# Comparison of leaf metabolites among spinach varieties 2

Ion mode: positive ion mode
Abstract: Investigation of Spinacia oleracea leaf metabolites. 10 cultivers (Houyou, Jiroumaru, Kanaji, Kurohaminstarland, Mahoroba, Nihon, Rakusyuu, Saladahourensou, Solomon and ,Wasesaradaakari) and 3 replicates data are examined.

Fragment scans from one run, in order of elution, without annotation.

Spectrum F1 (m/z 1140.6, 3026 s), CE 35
1010.5;3
1011.6;3
1053.6;2
1054.6;3
1081.6;73
1082.6;100
1112.7;3
1121.6;26
1122.6;40

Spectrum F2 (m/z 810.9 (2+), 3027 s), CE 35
308.3;3
439.2;3
456.2;3
555.3;2
666.1;20
666.9;3
671.7;3
680.1;77
680.9;13
722.4;11
723.0;14
727.3;3
728.1;8
736.4;100
737.0;77
788.1;35
789.1;4
792.8;2
793.5;17
801.8;8
994.5;5
995.6;2
1065.5;10
1066.5;6
1164.6;27
1165.6;14
1166.6;3
1221.5;9
1222.7;7

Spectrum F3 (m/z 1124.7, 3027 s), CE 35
994.6;3
995.6;7
1038.6;3
1065.6;42
1066.6;100
1096.7;4
1105.8;10
1106.7;24

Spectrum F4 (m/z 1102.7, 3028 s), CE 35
339.3;6
357.3;4
358.3;2
372.4;3
391.3;3
485.2;25
486.3;24
487.3;3
504.1;3
505.2;4
514.4;2
536.4;3
598.4;3
599.4;2
607.5;7
608.4;6
647.3;24
648.3;28
665.3;70
666.4;100
712.5;3
746.3;2
834.4;4
835.4;3
860.4;3
875.5;2
891.4;4
892.4;14
893.4;8
970.4;4
971.4;5
989.5;5
1044.3;31
1074.6;6
1084.0;15
1084.7;37

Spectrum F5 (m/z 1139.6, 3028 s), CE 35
1010.6;3
1053.6;3
1081.5;100
1082.7;2
1111.8;3
1121.6;38

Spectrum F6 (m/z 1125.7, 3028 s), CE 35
995.5;5
996.6;7
1039.7;4
1066.6;73
1067.6;100
1096.7;2
1097.7;4
1106.6;15
1107.7;27

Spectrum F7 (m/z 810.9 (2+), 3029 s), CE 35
308.2;3
309.3;2
439.1;3
456.2;4
538.3;3
609.4;2
626.5;4
665.9;20
666.6;8
680.1;92
681.1;9
714.6;2
722.6;18
727.7;15
736.4;100
737.1;86
788.1;31
788.9;7
792.8;6
793.6;13
801.8;5
994.4;5
1065.5;9
1066.6;7
1067.6;2
1136.6;3
1164.6;37
1165.6;16
1166.6;5
1221.5;11
1222.6;8

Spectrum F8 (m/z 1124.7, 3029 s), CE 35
863.4;2
899.7;2
994.6;6
995.7;6
1037.6;3
1038.7;4
1065.6;77
1066.6;100
1095.7;3
1096.7;3
1105.6;19
1106.7;24

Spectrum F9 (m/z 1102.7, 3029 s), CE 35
339.1;10
357.3;2
372.3;3
388.0;2
391.2;4
485.4;25
486.4;22
487.2;3
504.1;2
514.5;3
536.3;3
607.3;11
608.3;6
632.5;2
633.4;3
647.3;26
648.3;28
665.3;100
666.3;91
712.7;2
746.4;5
860.5;2
891.6;6
892.5;14
893.3;8
970.5;4
971.5;6
988.6;5
989.5;4
1043.6;13
1044.5;17
1074.7;5
1083.7;20
1084.7;42

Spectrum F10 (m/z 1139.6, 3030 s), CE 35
1010.5;4
1053.5;3
1081.6;100
1082.6;3
1111.6;3
1121.6;41

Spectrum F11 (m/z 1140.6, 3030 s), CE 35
1010.6;2
1011.6;3
1054.6;3
1081.6;59
1082.6;100
1112.8;3
1121.6;21
1122.6;41

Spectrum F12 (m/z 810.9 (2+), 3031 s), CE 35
308.3;2
666.2;11
679.9;31
680.5;20
722.3;8
723.0;6
727.6;4
736.6;100
737.5;7
788.1;18
792.8;4
793.6;8
801.5;2
994.5;4
1065.5;8
1066.6;5
1164.6;15
1165.6;9
1166.7;2
1221.7;6
1222.6;4

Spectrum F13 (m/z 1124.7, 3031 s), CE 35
863.5;3
864.6;2
994.6;7
995.6;6
1037.6;3
1038.6;3
1065.7;100
1066.6;94
1067.7;2
1095.6;4
1096.7;4
1105.7;24
1106.7;23

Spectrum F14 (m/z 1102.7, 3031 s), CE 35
339.1;3
340.2;5
391.3;3
485.2;14
486.2;19
487.3;6
504.1;4
504.9;3
514.3;4
536.4;2
598.0;3
599.2;4
607.4;3
608.3;9
632.7;3
647.3;22
648.4;24
665.3;59
666.4;100
746.4;2
777.9;2
779.4;4
834.7;4
835.5;3
891.6;3
892.4;7
893.3;8
971.0;4
971.6;5
989.5;4
1043.8;8
1044.5;13
1074.3;3
1084.1;8
1084.7;40

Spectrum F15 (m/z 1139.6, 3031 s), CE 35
914.5;2
1010.6;3
1053.6;3
1081.6;100
1082.6;2
1111.7;2
1121.6;39

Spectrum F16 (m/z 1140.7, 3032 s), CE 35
1010.5;3
1011.6;4
1054.7;3
1081.7;72
1082.6;100
1111.6;3
1112.7;3
1121.7;27
1122.7;41

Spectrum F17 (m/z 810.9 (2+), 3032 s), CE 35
308.2;2
456.3;2
555.3;2
666.1;12
671.3;3
679.9;29
680.5;23
722.6;12
727.7;5
728.6;2
736.6;100
737.5;9
788.2;18
789.0;2
792.8;3
793.7;5
801.7;5
994.4;4
1065.6;7
1066.5;3
1164.6;17
1165.6;7
1221.6;7
1222.6;4

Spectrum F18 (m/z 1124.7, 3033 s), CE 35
864.6;3
994.6;4
995.7;7
1038.6;3
1065.7;43
1066.7;100
1096.7;4
1105.9;11
1106.7;24

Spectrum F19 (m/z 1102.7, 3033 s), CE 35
339.3;6
340.3;3
357.5;4
485.3;20
486.3;27
487.4;3
504.3;5
505.2;3
514.3;3
536.3;4
599.4;3
607.3;13
608.4;10
619.1;3
632.4;3
633.5;4
647.3;23
648.3;31
665.3;99
666.3;100
712.8;3
746.4;3
834.1;3
835.5;3
874.2;5
876.5;3
891.5;5
892.5;12
893.5;4
971.5;9
989.4;9
1043.5;10
1044.5;18
1074.8;4
1083.9;12
1084.7;50

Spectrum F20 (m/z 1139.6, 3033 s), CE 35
1010.6;4
1053.6;3
1081.7;100
1082.6;2
1111.7;2
1121.6;36

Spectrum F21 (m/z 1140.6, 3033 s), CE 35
1010.4;2
1011.5;4
1054.7;2
1081.7;56
1082.6;100
1112.7;3
1121.6;21
1122.6;41

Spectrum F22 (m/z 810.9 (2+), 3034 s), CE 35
308.2;3
421.3;3
456.3;2
538.3;2
555.2;2
666.2;16
671.2;2
679.8;31
680.6;36
682.3;2
722.5;9
723.2;10
727.6;5
736.6;100
737.4;13
788.2;18
789.0;4
793.3;9
794.1;3
801.7;5
994.4;5
1065.5;9
1066.5;5
1164.5;16
1165.5;14
1166.5;4
1221.6;8
1222.7;6

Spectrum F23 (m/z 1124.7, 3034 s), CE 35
863.5;2
994.6;5
995.7;7
1037.6;3
1038.7;4
1065.6;69
1066.6;100
1067.6;2
1096.7;3
1105.7;18
1106.8;24

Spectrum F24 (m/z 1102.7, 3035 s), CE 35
339.1;7
340.4;4
357.0;4
388.0;2
391.3;3
485.3;15
486.3;25
487.3;10
504.2;2
514.3;4
536.3;2
537.4;3
607.4;7
608.4;7
632.5;3
647.3;22
648.3;23
665.3;61
666.3;100
731.5;2
746.3;2
831.4;2
834.4;6
835.3;3
858.3;2
859.5;2
860.5;3
892.3;14
893.4;7
970.8;3
971.6;9
989.4;6
1044.4;28
1074.5;3
1084.6;51

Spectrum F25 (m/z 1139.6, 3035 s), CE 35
1010.6;3
1053.6;3
1081.6;100
1082.6;3
1111.6;4
1121.6;40

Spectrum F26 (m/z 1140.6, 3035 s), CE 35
1010.6;2
1011.7;4
1054.7;3
1081.7;68
1082.6;100
1112.6;3
1121.7;26
1122.7;43

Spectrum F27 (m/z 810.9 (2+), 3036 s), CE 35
308.2;3
439.3;2
666.2;16
679.9;27
680.5;18
722.3;6
723.0;8
727.8;4
736.6;100
737.4;10
788.2;17
789.0;3
793.3;8
801.8;4
994.4;4
995.5;2
1065.4;9
1066.5;4
1164.6;14
1165.6;9
1166.6;3
1221.6;8
1222.6;6

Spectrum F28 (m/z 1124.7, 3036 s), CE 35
864.7;3
994.5;3
995.6;7
1037.9;2
1038.7;4
1062.7;2
1065.8;42
1066.7;100
1067.6;2
1096.7;4
1105.8;8
1106.7;26

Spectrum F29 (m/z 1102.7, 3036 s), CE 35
339.3;7
340.2;4
367.1;3
391.3;3
485.4;27
486.3;18
487.4;6
504.4;3
514.3;4
536.3;4
599.5;6
607.3;13
608.4;7
633.2;5
647.3;31
648.3;32
664.7;4
665.3;100
666.3;95
745.4;3
746.4;5
834.3;5
835.4;4
874.6;3
876.1;5
892.3;12
893.5;7
970.5;5
971.5;8
988.5;3
989.4;6
1043.7;14
1044.5;23
1074.6;5
1083.6;15
1084.6;44

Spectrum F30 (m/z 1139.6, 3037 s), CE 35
1010.6;3
1053.6;4
1081.6;100
1082.5;2
1111.7;3
1121.6;41
